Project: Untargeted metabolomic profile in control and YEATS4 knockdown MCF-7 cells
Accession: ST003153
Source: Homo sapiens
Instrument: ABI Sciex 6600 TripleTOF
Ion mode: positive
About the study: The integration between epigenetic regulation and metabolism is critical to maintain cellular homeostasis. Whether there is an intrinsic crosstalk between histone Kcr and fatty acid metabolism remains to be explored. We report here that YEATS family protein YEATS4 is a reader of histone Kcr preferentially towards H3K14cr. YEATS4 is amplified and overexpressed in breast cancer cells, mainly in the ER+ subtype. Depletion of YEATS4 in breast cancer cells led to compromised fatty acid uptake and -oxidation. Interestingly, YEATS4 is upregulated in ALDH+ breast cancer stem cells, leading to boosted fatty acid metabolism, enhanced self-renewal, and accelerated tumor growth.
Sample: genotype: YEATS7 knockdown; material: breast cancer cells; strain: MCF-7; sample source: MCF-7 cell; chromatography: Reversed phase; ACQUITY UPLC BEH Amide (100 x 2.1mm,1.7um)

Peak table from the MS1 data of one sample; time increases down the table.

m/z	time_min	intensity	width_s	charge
279.173	7.73	3.3e3	4	-
708.287	7.73	2.9e3	5	1
71.075	7.73	2.6e3	15	-
370.165	7.73	2.0e3	6	-
730.269	7.73	1.8e3	7	-
504.300	7.73	1.7e3	11	-
203.054	7.73	1.3e3	12	-
531.159	7.74	1.2e4	15	1
261.046	7.74	4.5e3	6	-
250.996	7.74	2.7e3	9	-
680.373	7.74	1.4e3	4	2
327.609	7.75	1.2e4	4	-
655.215	7.75	4.2e3	5	-
645.160	7.75	3.8e3	2	1
840.949	7.75	1.8e3	2	-
291.145	7.75	1.7e3	7	-
973.258	7.75	1.4e3	9	1
118.924	7.75	1.3e3	31	-
152.062	7.75	1.3e3	6	-
843.461	7.75	1.3e3	3	3
1015.438	7.76	2.6e3	2	-
1184.677	7.76	2.2e3	3	-
325.057	7.76	2.1e3	17	-
527.148	7.76	2.0e3	4	-
837.290	7.76	1.9e3	2	-
177.965	7.76	1.4e3	8	-
608.115	7.76	1.3e3	9	-
353.141	7.76	1.3e3	6	-
225.217	7.77	2.8e3	19	-
162.117	7.77	2.8e3	3	-
601.066	7.77	1.9e3	9	-
627.164	7.77	1.8e3	6	-
330.089	7.77	1.6e3	7	-
588.099	7.77	1.6e3	13	1
234.915	7.77	1.6e3	4	-
1016.308	7.77	1.5e3	3	-
515.968	7.77	1.5e3	11	-
87.105	7.77	1.3e3	6	-
518.144	7.77	1.3e3	4	-
878.355	7.78	9.0e3	7	2
878.186	7.78	4.7e3	9	3
1015.715	7.78	3.0e3	4	-
582.193	7.78	2.5e3	4	-
430.057	7.78	2.1e3	9	-
266.071	7.78	1.9e3	8	-
324.073	7.78	1.8e3	10	-
551.153	7.78	1.4e3	9	-
667.254	7.78	1.3e3	4	-
915.208	7.79	4.9e3	4	1
187.085	7.79	3.0e3	7	-
1058.222	7.79	2.4e3	7	-
878.023	7.79	2.1e3	5	-
927.189	7.79	2.0e3	4	-
536.183	7.79	1.8e3	4	-
556.162	7.79	1.7e3	4	-
1054.423	7.80	9.9e3	6	-
405.023	7.80	5.0e3	14	-
746.129	7.80	4.4e3	4	-
766.097	7.80	2.6e3	6	-
622.060	7.80	2.5e3	8	-
237.204	7.80	2.1e3	10	-
310.211	7.80	1.5e3	6	-
130.054	7.82	1.1e4	4	-
651.132	7.82	8.1e3	5	1
1053.622	7.82	7.8e3	6	1
878.196	7.82	6.3e3	6	2
275.577	7.82	5.6e3	4	-
372.561	7.82	5.2e3	6	2
667.103	7.82	4.8e3	3	-
749.112	7.82	3.9e3	6	1
269.578	7.82	3.8e3	3	-
647.178	7.82	2.6e3	4	-
1057.830	7.82	2.1e3	9	1
356.086	7.82	1.7e3	3	-
938.013	7.82	1.4e3	4	-
673.109	7.82	1.4e3	7	-
604.050	7.82	1.3e3	6	-
308.597	7.83	1.1e4	2	-
669.105	7.83	8.5e3	3	1
298.580	7.83	6.2e3	3	-
355.088	7.83	6.0e3	5	-
601.805	7.83	5.7e3	2	-
309.104	7.83	5.0e3	19	-
538.149	7.83	4.7e3	3	1
568.159	7.83	4.1e3	7	1
1057.822	7.83	4.0e3	4	-
1053.422	7.83	3.6e3	7	-
1057.571	7.83	3.6e3	2	-
1057.693	7.83	2.8e3	3	-
1001.188	7.83	2.7e3	3	-
400.165	7.83	2.5e3	11	-
595.172	7.83	2.4e3	4	-
242.574	7.83	2.0e3	2	-
1058.629	7.83	1.8e3	8	-
332.580	7.83	1.7e3	3	-
401.157	7.83	1.4e3	6	-
818.242	7.84	5.0e3	8	1
645.826	7.84	4.6e3	2	-
577.672	7.84	3.7e3	2	3
879.034	7.84	3.4e3	4	-
543.992	7.84	2.5e3	3	3
565.154	7.84	2.3e3	12	1
1053.436	7.84	2.2e3	7	-
184.925	7.84	1.5e3	7	-
866.002	7.84	1.5e3	4	2
610.212	7.84	1.4e3	28	-
834.210	7.84	1.4e3	12	1
815.478	7.85	2.5e3	2	-
310.105	7.85	1.8e3	7	-
658.714	7.85	1.5e3	2	-
552.144	7.85	1.5e3	11	-
349.090	7.86	2.4e3	6	-
565.160	7.86	2.2e3	12	-
298.106	7.86	1.7e3	4	-
603.367	7.86	1.4e3	8	-
224.086	7.87	2.5e3	23	-
1093.756	7.87	2.1e3	4	-
310.216	7.87	2.0e3	6	-
266.074	7.87	1.7e3	4	-
956.155	7.88	8.6e3	2	-
1091.890	7.88	8.6e3	3	-
1091.746	7.88	7.2e3	2	-
849.695	7.88	5.3e3	3	-
286.098	7.88	5.1e3	15	-
612.148	7.88	3.3e3	4	-
536.188	7.88	2.4e3	7	-
1094.162	7.88	2.2e3	3	-
657.149	7.88	1.5e3	16	1
1092.031	7.89	9.5e3	3	-
956.027	7.89	9.5e3	3	-
1092.324	7.89	8.1e3	3	-
601.359	7.89	7.6e3	14	1
809.406	7.89	3.7e3	3	-
662.359	7.89	3.1e3	2	-
567.193	7.89	2.9e3	5	-
958.529	7.89	2.8e3	2	-
958.778	7.89	1.8e3	4	-
537.119	7.90	1.1e4	6	2
1073.238	7.90	6.0e3	6	1
1092.179	7.90	5.5e3	4	-
628.369	7.90	5.0e3	4	2
1130.039	7.90	3.6e3	3	-
1074.241	7.90	3.3e3	6	1
284.043	7.90	2.8e3	40	-
404.039	7.90	2.2e3	11	-
936.010	7.90	2.2e3	3	2
1017.201	7.90	1.5e3	4	-
873.246	7.90	1.3e3	4	-
814.781	7.91	1.3e4	4	1
815.450	7.91	1.0e4	3	1
1157.406	7.91	5.9e3	2	1
874.809	7.91	4.5e3	3	-
849.478	7.91	3.9e3	2	-
941.517	7.92	6.8e3	2	2
941.391	7.92	5.4e3	2	-
941.639	7.92	4.8e3	2	-
550.151	7.92	3.2e3	9	-
187.087	7.92	2.2e3	11	-
775.246	7.92	1.7e3	9	-
837.021	7.92	1.5e3	2	-
306.086	7.93	3.7e3	11	-
535.207	7.93	2.6e3	4	-
958.466	7.93	1.9e3	4	2
715.076	7.93	1.5e3	3	-
345.091	7.94	2.3e3	8	-
1063.901	7.94	2.3e3	3	-
743.235	7.95	2.8e3	3	-
371.617	7.95	2.7e3	3	-
140.006	7.95	2.5e3	102	-
404.043	7.95	2.2e3	10	-
548.111	7.95	2.0e3	9	-
310.211	7.95	2.0e3	8	-
349.086	7.95	1.9e3	32	-
284.047	7.95	1.7e3	4	-
74.098	7.95	1.5e3	6	-
977.411	7.95	1.5e3	3	-
807.471	7.96	7.6e3	3	-
808.135	7.96	7.5e3	3	-
824.564	7.96	6.0e3	3	-
1059.435	7.96	5.5e3	3	-
1059.725	7.96	5.1e3	3	-
1059.579	7.96	4.7e3	3	-
1059.868	7.96	3.6e3	3	-
927.885	7.96	2.6e3	3	-
251.133	7.96	2.0e3	6	-
529.997	7.96	2.0e3	9	-
424.119	7.96	1.9e3	6	-
757.432	7.96	1.5e3	3	-
526.684	7.97	9.8e3	3	-
927.256	7.97	7.5e3	3	2
180.093	7.97	3.6e3	4	-
797.638	7.97	3.0e3	3	-
873.271	7.97	2.9e3	3	-
71.953	7.97	2.2e3	4	-
992.414	7.97	2.1e3	4	-
1052.364	7.97	1.8e3	3	-
366.038	7.97	1.8e3	10	-
925.073	7.98	5.1e3	3	-
873.552	7.98	3.9e3	4	1
932.173	7.98	3.0e3	4	-
